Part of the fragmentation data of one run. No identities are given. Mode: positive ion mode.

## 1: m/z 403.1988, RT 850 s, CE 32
strong (>30%): 80.9485 222.9026 283.2598 369.1566 371.1841 387.1707 389.1784

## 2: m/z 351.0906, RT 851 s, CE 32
strong (>30%): 351.0918
medium (5-30%): 84.9599 202.8740 218.8681 220.8837 263.0589 274.9809 304.9417 322.9553
weak (<5%): 336.9475

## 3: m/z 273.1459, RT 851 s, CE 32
strong (>30%): 185.0574
medium (5-30%): 67.9349 81.0311 202.8738 203.0688 203.8803 218.8685 219.8758 220.8842
weak (<5%): 201.8662

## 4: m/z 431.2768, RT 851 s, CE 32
strong (>30%): 431.2768
weak (<5%): 413.2628

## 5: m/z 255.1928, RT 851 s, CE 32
strong (>30%): 255.1936
medium (5-30%): 84.9598 208.9783 213.0101 222.9944 241.0045
weak (<5%): 164.9884 195.0003 196.9569 226.9815

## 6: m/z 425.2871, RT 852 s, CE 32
strong (>30%): 425.2921
medium (5-30%): 80.9477 171.0642 374.9327

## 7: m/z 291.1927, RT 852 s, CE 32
strong (>30%): 291.1968
medium (5-30%): 218.8671 220.8837 249.1871
weak (<5%): 84.9593 208.8843 219.8727 259.1159 263.8264 276.9422

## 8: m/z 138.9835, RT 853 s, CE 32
strong (>30%): 51.8492 60.7933 100.2306

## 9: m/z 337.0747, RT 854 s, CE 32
strong (>30%): 181.0835 218.8689
medium (5-30%): 190.8734 202.8755 208.8840 220.8824 290.9597 308.9824 318.2130 322.9234

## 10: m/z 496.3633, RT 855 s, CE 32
strong (>30%): 104.0712 104.1081 122.0823 184.0753 303.8077 453.8970 460.3408 478.3467
medium (5-30%): 397.2392 442.3276

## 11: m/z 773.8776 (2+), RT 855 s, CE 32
strong (>30%): 439.9166 598.8902 599.8852 757.8713 916.8480
medium (5-30%): 584.9183 596.8907 612.9047 758.8625 771.8618

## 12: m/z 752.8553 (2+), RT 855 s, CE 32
strong (>30%): 439.9138 598.8900 599.8919
medium (5-30%): 397.9042 405.8727 435.9261 440.9151 453.9348 584.8978 757.8607

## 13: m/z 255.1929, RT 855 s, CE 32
strong (>30%): 84.9597 208.9790 213.0100 222.9942 226.9839 241.0052
medium (5-30%): 164.9882 195.0003 196.9568 231.0203

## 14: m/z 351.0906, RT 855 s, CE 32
strong (>30%): 351.0915
medium (5-30%): 202.8734 218.8681 220.8833 274.9809 304.9404 319.1980 322.9556
weak (<5%): 201.8647 230.8715

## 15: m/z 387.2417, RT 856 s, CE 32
strong (>30%): 337.2049 355.2156 373.2262
medium (5-30%): 319.1938
weak (<5%): 307.1956

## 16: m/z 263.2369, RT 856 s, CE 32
strong (>30%): 81.0699 95.0856 109.1013 133.1020 147.1157 245.2269
medium (5-30%): 67.0543 84.9602 121.1017 161.1332

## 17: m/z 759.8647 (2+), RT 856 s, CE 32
strong (>30%): 439.9164 598.8909 599.8929
medium (5-30%): 405.8707 435.9193 453.9272 596.8975 612.8893 757.8678 920.8441

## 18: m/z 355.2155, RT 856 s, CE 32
strong (>30%): 337.2033 355.2143
medium (5-30%): 80.9479 319.1935
weak (<5%): 84.9590

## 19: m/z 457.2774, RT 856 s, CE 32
strong (>30%): 457.2772
weak (<5%): 80.9484 166.0002 203.8756 412.8641

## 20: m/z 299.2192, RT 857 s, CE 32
strong (>30%): 299.2200
weak (<5%): 84.9597 285.0283

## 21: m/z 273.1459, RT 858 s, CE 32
strong (>30%): 202.8727 218.8680 219.8743 220.8840
medium (5-30%): 51.9403 67.9349 84.9593 201.8662 203.8800 212.9724

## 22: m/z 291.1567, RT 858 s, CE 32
strong (>30%): 131.0001 165.0903 208.8837 218.8678 220.8830 235.0225 249.1839
medium (5-30%): 84.9591 259.1118 276.9424

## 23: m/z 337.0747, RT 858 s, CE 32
strong (>30%): 202.8736 208.8833 218.8676 220.8830 290.9611 308.9702 322.9211
medium (5-30%): 190.8727 258.8627 308.8963

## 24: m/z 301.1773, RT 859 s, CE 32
strong (>30%): 245.0791
medium (5-30%): 171.0048 207.2440

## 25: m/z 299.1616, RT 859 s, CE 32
strong (>30%): 285.0341

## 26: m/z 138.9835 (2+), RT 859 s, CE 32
strong (>30%): 53.1140 63.7001 234.6853

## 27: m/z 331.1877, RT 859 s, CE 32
strong (>30%): 331.1906
medium (5-30%): 98.9840 144.9972
weak (<5%): 82.9445 91.0544 176.9886 178.9990 201.0610 240.8988 284.9341

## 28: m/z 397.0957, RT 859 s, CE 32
strong (>30%): 91.0543 253.0746 279.0539 297.0645
medium (5-30%): 131.0379 149.0486 235.0643 271.0871 397.0945
weak (<5%): 179.0005

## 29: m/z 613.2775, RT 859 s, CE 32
strong (>30%): 335.1248
medium (5-30%): 301.1407
weak (<5%): 302.8113 335.2166 391.3846

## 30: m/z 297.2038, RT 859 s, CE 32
strong (>30%): 253.8655 281.0515 283.0306 297.2043
medium (5-30%): 73.0469 265.0195 265.1766 266.9989 268.8211 285.0467

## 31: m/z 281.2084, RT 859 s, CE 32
strong (>30%): 57.0704 70.9808 81.0697 84.9599 149.0241 150.0279 151.0287 165.0911 180.8874 208.8859

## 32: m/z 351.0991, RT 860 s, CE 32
strong (>30%): 202.8734 218.8681 220.8834 304.9407 319.1497 322.9568
medium (5-30%): 91.0543 201.8658 274.9787 336.9375

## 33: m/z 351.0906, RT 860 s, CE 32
strong (>30%): 351.0886
medium (5-30%): 202.8735 218.8675 220.8848 274.9766 304.9413 319.1476 322.9578
weak (<5%): 91.0534 219.8724

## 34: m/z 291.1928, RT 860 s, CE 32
strong (>30%): 291.1954
medium (5-30%): 218.8678
weak (<5%): 202.8730 208.8847 219.8739 220.8823 249.1840 259.1158 262.8276 276.9466

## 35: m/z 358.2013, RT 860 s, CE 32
strong (>30%): 269.2480
medium (5-30%): 55.0032 80.9477 103.0659 133.9022 205.9146 268.0740

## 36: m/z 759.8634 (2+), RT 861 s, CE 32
strong (>30%): 439.9144 598.8910 599.8910
medium (5-30%): 397.9036 405.8742 440.9130 453.9316 584.9001 600.8914 757.8676

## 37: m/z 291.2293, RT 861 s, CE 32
strong (>30%): 291.2279
weak (<5%): 72.9373 102.9490 176.0814 208.8844 218.8674 219.8734 220.8850 249.1856 259.1197

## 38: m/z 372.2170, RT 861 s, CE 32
strong (>30%): 60.0810 283.2616
medium (5-30%): 80.9473 336.2240

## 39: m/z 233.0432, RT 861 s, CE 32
strong (>30%): 173.0487 201.0447
medium (5-30%): 84.9598 99.0805 100.9911 155.0380 189.0158 191.0589 205.0101 219.0282

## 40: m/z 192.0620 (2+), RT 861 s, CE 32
strong (>30%): 127.9562 145.9667 163.9772
medium (5-30%): 67.9351 83.9300 115.9659 144.9591 159.9825
weak (<5%): 51.9404 99.9357

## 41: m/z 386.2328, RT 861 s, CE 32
strong (>30%): 74.0964
medium (5-30%): 59.6245 80.9483

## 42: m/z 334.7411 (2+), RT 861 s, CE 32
strong (>30%): 89.6426 439.6847

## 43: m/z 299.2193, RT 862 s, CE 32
strong (>30%): 299.2169
medium (5-30%): 84.9608 253.1950 255.8604 270.8178 281.0506 283.0405 284.8628 285.0259
weak (<5%): 215.1433

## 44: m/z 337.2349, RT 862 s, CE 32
strong (>30%): 202.8690 208.8798 218.8687 220.8848 290.9560 308.9625
medium (5-30%): 190.8707 201.8636 219.8694 230.8643

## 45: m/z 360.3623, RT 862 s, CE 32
strong (>30%): 91.0543 360.3604
medium (5-30%): 58.0655 268.3000
weak (<5%): 86.0961 90.0845 90.0956 227.0564 245.0674 290.1726

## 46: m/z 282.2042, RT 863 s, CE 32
strong (>30%): 250.1775
medium (5-30%): 84.9591 231.8777 250.1230 253.9794
weak (<5%): 259.8347

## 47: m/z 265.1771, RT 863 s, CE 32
strong (>30%): 72.9373 146.9738 202.9854 208.8833 220.9947 227.9521 232.9954 236.9578 251.0097 265.1799

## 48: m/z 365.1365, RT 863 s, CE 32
strong (>30%): 218.8679 336.9347
medium (5-30%): 80.9473 202.8748 220.8834 277.1002 278.7814 281.0594 299.0682 318.9208

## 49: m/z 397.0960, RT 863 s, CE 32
strong (>30%): 91.0541 253.0757 279.0570 297.0680
medium (5-30%): 105.0338 142.9381 235.0646 280.0551 365.1216 383.1307

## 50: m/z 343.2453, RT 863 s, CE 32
strong (>30%): 343.2479
medium (5-30%): 231.0042 283.2638 284.2663
weak (<5%): 57.0703 149.0242 240.2327 249.0182 259.0864 287.0695

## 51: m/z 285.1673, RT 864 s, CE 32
strong (>30%): 155.0317 173.0423 285.1687
medium (5-30%): 84.9599 229.1050
weak (<5%): 81.0889 155.0055 238.8716 247.1178 256.8840

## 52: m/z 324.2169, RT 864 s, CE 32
strong (>30%): 80.9479 202.8741 209.8861 218.8678 220.8838 235.0643 253.0759 279.0539 297.0655 309.9388

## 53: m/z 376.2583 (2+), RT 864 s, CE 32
strong (>30%): 60.0559 184.0735
medium (5-30%): 80.9476 86.0970 90.0353 170.2220 264.9632
weak (<5%): 54.7664 124.9995

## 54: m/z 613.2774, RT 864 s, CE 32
strong (>30%): 335.1238
medium (5-30%): 80.9488 149.1773 205.7920 294.1766 301.1395 405.8751 564.2808 579.6332

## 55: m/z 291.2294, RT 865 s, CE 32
strong (>30%): 218.8678 235.0257 291.2276
medium (5-30%): 130.9996 206.9953 208.8845 220.8838 249.1843 259.1200 276.9453

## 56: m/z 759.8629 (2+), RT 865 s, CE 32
strong (>30%): 439.9154 598.8915 599.8915
medium (5-30%): 405.8718 440.9163 453.9307 584.9037 600.8921 757.8698 920.8528

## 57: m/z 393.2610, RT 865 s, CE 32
strong (>30%): 50.0554 65.9143 80.9481 127.0997 302.3184 313.7366

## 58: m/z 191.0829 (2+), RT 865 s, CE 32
strong (>30%): 126.9262 135.1171 144.9367 145.9666 163.9771 191.0845
medium (5-30%): 95.0856 109.1012 121.1014 127.9554

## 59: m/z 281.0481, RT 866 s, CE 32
strong (>30%): 57.0702 69.0702 81.0700 84.9595 95.0857 109.1015 150.0270 151.0287 208.8870 226.8896

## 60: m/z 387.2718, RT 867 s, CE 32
strong (>30%): 373.1568 387.2742
medium (5-30%): 355.1573 355.2287
weak (<5%): 80.0597 80.9483 110.8697 151.9618 247.1019 337.2070

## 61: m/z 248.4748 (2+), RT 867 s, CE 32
strong (>30%): 99.0805 163.0386 170.9572 188.9683 202.8952 202.9838 220.9065
medium (5-30%): 80.9474 184.8852 220.9944

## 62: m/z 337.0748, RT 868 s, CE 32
strong (>30%): 337.0749
medium (5-30%): 202.8735 208.8841 218.8678 220.8838 258.8634 290.9678 308.8968 308.9808 322.9164

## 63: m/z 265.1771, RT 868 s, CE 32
strong (>30%): 265.1774
medium (5-30%): 72.9371 84.9594 96.9374 146.9747 202.9863 220.9953 227.9510 236.9584 251.0060

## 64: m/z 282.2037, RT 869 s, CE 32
strong (>30%): 250.1779
medium (5-30%): 80.9480 84.9602 122.9273

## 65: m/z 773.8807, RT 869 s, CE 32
strong (>30%): 302.7879 305.8096 307.8049 405.8614 439.9138 541.6993 598.8848

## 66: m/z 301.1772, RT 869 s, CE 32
strong (>30%): 155.0380 173.0462 175.0433 245.0761
medium (5-30%): 141.0897

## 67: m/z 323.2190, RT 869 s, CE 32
strong (>30%): 72.9368 190.8739 208.8834 218.8673 308.9345 323.2172
medium (5-30%): 84.9374 206.8681 220.8825 290.9235

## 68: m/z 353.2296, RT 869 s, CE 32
strong (>30%): 353.2310
medium (5-30%): 80.9481 84.9590 222.8831 266.9813 282.1822 302.7569 302.8254
weak (<5%): 274.9823

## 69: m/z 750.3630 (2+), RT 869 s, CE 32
strong (>30%): 416.2779 439.9230 596.8917 598.8920
medium (5-30%): 211.6869 265.6321 345.1829 359.5335 377.3912

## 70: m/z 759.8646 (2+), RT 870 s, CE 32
strong (>30%): 439.9154 598.8904 599.8936
medium (5-30%): 405.8701 435.9209 453.9273 584.9030 596.8976 757.8642 920.8364

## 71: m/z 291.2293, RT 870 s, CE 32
strong (>30%): 218.8678 291.2268
medium (5-30%): 201.8637 208.8831 219.8735 220.8836 245.1869 249.1843 262.8265 263.8260

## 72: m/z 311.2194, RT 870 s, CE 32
strong (>30%): 311.2228
weak (<5%): 80.9487 84.9603 220.8831 225.0468 241.0410 283.0233 293.3058 296.9204 302.8101

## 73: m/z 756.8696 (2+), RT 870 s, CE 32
strong (>30%): 439.9149 596.8975 598.8942 599.8892
medium (5-30%): 594.9014 597.8896 756.8737 758.8703 914.8271 916.8499

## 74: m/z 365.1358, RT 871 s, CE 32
strong (>30%): 218.8676 336.9331 365.1340
medium (5-30%): 80.9476 134.1579 202.8725 206.0190 220.8835 318.9217 337.9323

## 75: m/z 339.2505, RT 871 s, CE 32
strong (>30%): 339.2507
weak (<5%): 339.0610

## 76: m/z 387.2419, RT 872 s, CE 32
strong (>30%): 355.2156
medium (5-30%): 319.1944 337.2049 373.2266

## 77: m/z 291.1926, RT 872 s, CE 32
strong (>30%): 218.8671 291.1923
medium (5-30%): 84.9590 102.9468 202.8723 208.8852 219.8708 220.8847 249.1847 259.1138

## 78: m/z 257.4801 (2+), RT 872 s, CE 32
strong (>30%): 80.9482 84.9598 197.0113 200.0160 227.4535 242.9342
medium (5-30%): 186.9335 236.4565 242.9916 243.9407

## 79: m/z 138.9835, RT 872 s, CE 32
strong (>30%): 66.1944 99.6440

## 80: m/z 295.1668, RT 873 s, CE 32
strong (>30%): 295.1641
medium (5-30%): 165.0895 208.8857 236.8753 250.8912 266.8234
weak (<5%): 57.0697 190.8711 268.8995 277.2143

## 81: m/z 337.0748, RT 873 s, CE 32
strong (>30%): 218.8669 337.0711
medium (5-30%): 190.8736 202.8733 208.8851 220.8833 258.8626 290.9654 308.8943 308.9795

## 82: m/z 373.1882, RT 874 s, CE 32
strong (>30%): 254.2476
medium (5-30%): 120.1017 283.2639 373.1846
weak (<5%): 80.9477 102.0913 284.2666 327.1865

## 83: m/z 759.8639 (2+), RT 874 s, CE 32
strong (>30%): 439.9155 598.8909
medium (5-30%): 405.8778 435.9203 453.9257 584.9172 596.9005 599.8905 600.8990 757.8666

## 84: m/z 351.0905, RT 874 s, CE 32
strong (>30%): 351.0908
medium (5-30%): 202.8736 218.8685 220.8839 274.9806 304.9426 322.9546
weak (<5%): 219.8763 258.8629 319.2196

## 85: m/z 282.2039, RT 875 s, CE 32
strong (>30%): 250.1787
medium (5-30%): 84.9589

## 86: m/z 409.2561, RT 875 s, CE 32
strong (>30%): 409.2581
medium (5-30%): 80.9475 148.8257 221.0239

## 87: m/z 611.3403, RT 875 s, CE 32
strong (>30%): 611.3394
medium (5-30%): 80.9478 251.3470

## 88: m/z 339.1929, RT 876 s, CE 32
strong (>30%): 202.8741 218.8689 220.8827 304.9409 310.9317 322.9548 328.9456
medium (5-30%): 80.9480 292.9239 324.9388

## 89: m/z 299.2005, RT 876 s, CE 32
strong (>30%): 159.0809 203.1434 215.1430 281.1902
medium (5-30%): 133.0647 145.0647 155.0861 169.1014 211.1111 285.0308

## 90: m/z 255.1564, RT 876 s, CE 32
strong (>30%): 84.9597 208.9783 213.0093 222.9952 241.0048
medium (5-30%): 164.9901 190.9686 195.0003 226.9844 240.9398

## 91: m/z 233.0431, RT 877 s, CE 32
strong (>30%): 173.0486 201.0447
medium (5-30%): 84.9597 99.0809 155.0381 189.0160 191.0588 205.0107 219.0270 219.0606

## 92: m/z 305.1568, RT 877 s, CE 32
strong (>30%): 202.8729 218.8685 220.8840 259.1010 277.1108 305.1597
medium (5-30%): 67.9350 201.8648 219.8742 290.9609

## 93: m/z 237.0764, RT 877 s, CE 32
strong (>30%): 205.9897 224.0646
medium (5-30%): 73.0462 84.9594 99.0799 149.0599 196.9208 197.9305 208.0708 224.9556

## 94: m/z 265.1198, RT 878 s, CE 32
strong (>30%): 265.1199
medium (5-30%): 95.0862 96.9380 146.9757 206.8695 220.9975 224.8772 227.9541 232.9987 234.9607

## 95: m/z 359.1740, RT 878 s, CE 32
strong (>30%): 257.1423 275.1526
medium (5-30%): 112.9908 131.0017 239.1316 271.1582 313.1683 359.1692
weak (<5%): 56.9651 327.0891

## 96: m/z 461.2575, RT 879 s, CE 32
strong (>30%): 429.2314 447.2417
medium (5-30%): 411.2205 461.2561
weak (<5%): 302.7849 409.2101

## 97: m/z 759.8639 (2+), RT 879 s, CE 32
strong (>30%): 439.9154 598.8912 599.8923
medium (5-30%): 405.8717 435.9220 453.9261 584.9042 600.8983 757.8657 920.8424

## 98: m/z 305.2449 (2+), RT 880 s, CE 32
strong (>30%): 202.8739 218.8684 220.8837 290.9633 308.9745
medium (5-30%): 67.9350 201.8660 203.8769 219.8728 276.8543

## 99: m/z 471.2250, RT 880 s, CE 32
strong (>30%): 80.9479 435.2499
medium (5-30%): 85.0279 413.2671

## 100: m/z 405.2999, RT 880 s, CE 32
strong (>30%): 355.2651
medium (5-30%): 57.0209 58.9795 66.0642

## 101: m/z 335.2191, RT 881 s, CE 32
strong (>30%): 335.2206
weak (<5%): 80.9487 91.0545 153.8629 200.8807 303.1426 317.2068

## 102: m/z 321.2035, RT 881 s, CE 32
strong (>30%): 80.9477 204.8719 206.8898 220.8742 222.8831 245.1506 277.0949 289.1772 306.9409 307.1428

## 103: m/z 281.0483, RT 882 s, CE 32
strong (>30%): 57.0700 81.0699 84.9600 95.0859 109.1012 123.1181 165.0907 208.8824 226.8861 245.2282

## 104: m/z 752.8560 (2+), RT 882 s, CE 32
strong (>30%): 439.9133 598.8893 599.8957
medium (5-30%): 291.8102 297.8153 405.8728 440.9212 552.8411 665.3990 814.7531

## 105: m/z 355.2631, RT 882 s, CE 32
strong (>30%): 80.9480 90.0412 95.0855 99.8530 105.0712 119.9558 309.1206 337.2538

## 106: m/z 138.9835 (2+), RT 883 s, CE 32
strong (>30%): 51.7723 56.7064 61.8650 215.9250

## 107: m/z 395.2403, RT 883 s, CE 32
strong (>30%): 395.2424
weak (<5%): 80.9478 82.9448 125.8434

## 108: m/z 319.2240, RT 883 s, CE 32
strong (>30%): 202.8731 218.8687 220.8838 319.2279
medium (5-30%): 84.9377 201.8681 203.8774 219.8760 301.2185 304.9393

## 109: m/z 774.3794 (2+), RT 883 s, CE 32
strong (>30%): 439.9143 598.8914 599.8932 757.8619
medium (5-30%): 584.9151 596.8988 600.8915 758.8630 916.8311 917.8369

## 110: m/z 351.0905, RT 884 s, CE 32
strong (>30%): 322.9567 351.0913
medium (5-30%): 202.8734 203.8805 218.8690 220.8840 274.9788 304.9429
weak (<5%): 216.8901 319.2212

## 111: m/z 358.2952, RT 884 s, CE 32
strong (>30%): 84.0808 130.0863 312.2897 358.2910
medium (5-30%): 102.0914 126.0913 144.1022
weak (<5%): 190.1064 269.2463 312.3736

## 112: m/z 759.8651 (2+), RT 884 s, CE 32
strong (>30%): 439.9158 598.8908 599.8929
medium (5-30%): 405.8761 435.9215 453.9266 584.9043 596.8963 757.8639 920.8405

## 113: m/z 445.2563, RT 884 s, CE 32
strong (>30%): 445.2542
medium (5-30%): 301.1400 333.1298
weak (<5%): 80.9478 185.1142 189.0134 218.2168 378.8135 413.2328 431.2379

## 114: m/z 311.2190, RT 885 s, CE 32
strong (>30%): 311.2186
medium (5-30%): 225.0425
weak (<5%): 80.9479 82.9447 84.9600 146.9726 218.8676 241.0392 284.8794 296.9123

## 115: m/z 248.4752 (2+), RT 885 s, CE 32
strong (>30%): 99.0806 170.9580 188.9690 202.8958 202.9842 220.9061
medium (5-30%): 80.9477 184.8855 220.9946 227.4519

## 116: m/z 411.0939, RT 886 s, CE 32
strong (>30%): 411.0938
weak (<5%): 80.9475 396.0708

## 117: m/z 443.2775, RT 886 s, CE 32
strong (>30%): 397.2738 443.2789
medium (5-30%): 80.9485 296.9763 324.3275 426.9957

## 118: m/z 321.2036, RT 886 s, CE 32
strong (>30%): 80.9482 82.9446 84.9596 188.8797 204.8744 206.8873 216.8719 222.8829 289.1764 306.9424

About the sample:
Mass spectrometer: Thermo Q Exactive HF-X Orbitrap
Preparation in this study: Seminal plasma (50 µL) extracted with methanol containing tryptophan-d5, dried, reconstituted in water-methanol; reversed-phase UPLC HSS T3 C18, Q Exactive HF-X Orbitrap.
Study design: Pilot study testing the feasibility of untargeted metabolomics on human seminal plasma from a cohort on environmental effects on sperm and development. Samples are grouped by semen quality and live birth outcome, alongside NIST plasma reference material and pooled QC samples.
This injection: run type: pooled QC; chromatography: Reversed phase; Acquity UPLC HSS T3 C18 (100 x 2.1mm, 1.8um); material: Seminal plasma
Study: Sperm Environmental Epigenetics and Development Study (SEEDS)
